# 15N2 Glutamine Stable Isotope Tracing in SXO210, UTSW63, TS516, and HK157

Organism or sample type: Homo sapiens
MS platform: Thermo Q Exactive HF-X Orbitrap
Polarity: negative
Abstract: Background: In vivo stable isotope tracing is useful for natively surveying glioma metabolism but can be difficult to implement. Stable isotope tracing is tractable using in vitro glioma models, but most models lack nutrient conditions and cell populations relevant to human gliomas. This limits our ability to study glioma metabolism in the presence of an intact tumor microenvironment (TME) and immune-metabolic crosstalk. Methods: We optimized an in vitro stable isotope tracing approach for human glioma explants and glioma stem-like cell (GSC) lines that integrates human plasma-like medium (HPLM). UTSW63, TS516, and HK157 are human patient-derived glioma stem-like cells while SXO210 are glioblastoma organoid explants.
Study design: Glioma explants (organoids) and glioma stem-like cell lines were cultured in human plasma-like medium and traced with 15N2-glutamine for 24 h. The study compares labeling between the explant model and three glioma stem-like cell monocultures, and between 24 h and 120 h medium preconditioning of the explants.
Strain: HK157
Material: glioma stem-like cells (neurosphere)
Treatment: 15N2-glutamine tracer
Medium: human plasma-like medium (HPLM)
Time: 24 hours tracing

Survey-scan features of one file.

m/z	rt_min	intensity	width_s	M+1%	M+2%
159.031	2.16	1.3e5	22	-	-
134.996	2.16	1.1e5	25	-	-
122.967	2.16	5.0e4	43	-	-
164.978	2.16	3.8e4	19	-	-
169.031	2.18	2.2e5	9	-	-
148.015	2.18	1.5e5	115	-	-
385.114	2.18	1.2e5	15	-	-
384.833	2.18	1.2e5	49	-	-
180.952	2.18	4.8e4	35	-	-
101.080	2.18	4.7e4	23	-	-
241.885	2.18	4.2e4	17	-	-
160.949	2.20	7.3e4	41	-	-
184.938	2.22	1.0e5	134	-	-
174.964	2.22	4.7e4	9	-	-
244.982	2.22	4.5e4	53	-	-
113.035	2.22	4.0e4	20	-	-
224.013	2.22	3.6e4	21	-	-
171.012	2.24	5.1e5	23	9	-
168.993	2.24	1.1e5	50	-	-
169.001	2.24	4.8e4	48	-	-
212.028	2.24	3.2e4	14	-	-
258.921	2.26	1.0e5	92	-	-
220.936	2.26	3.3e4	16	-	-
118.952	2.26	3.2e4	13	-	-
80.012	2.28	4.7e4	24	-	-
112.051	2.28	4.0e4	44	-	-
313.078	2.28	3.2e4	8	-	-
384.986	2.30	1.0e5	29	-	-
138.941	2.30	4.0e4	45	-	-
120.977	2.30	3.4e4	12	-	-
248.054	2.30	3.2e4	14	-	-
168.948	2.34	2.1e5	27	-	-
192.903	2.34	5.8e4	78	-	-
384.991	2.34	5.0e4	13	-	-
160.935	2.34	4.5e4	20	-	-
115.003	2.34	4.0e4	31	-	-
143.991	2.34	3.6e4	23	-	-
236.861	2.34	3.4e4	13	-	-
126.017	2.36	5.5e5	267	-	-
125.002	2.36	1.1e5	12	-	-
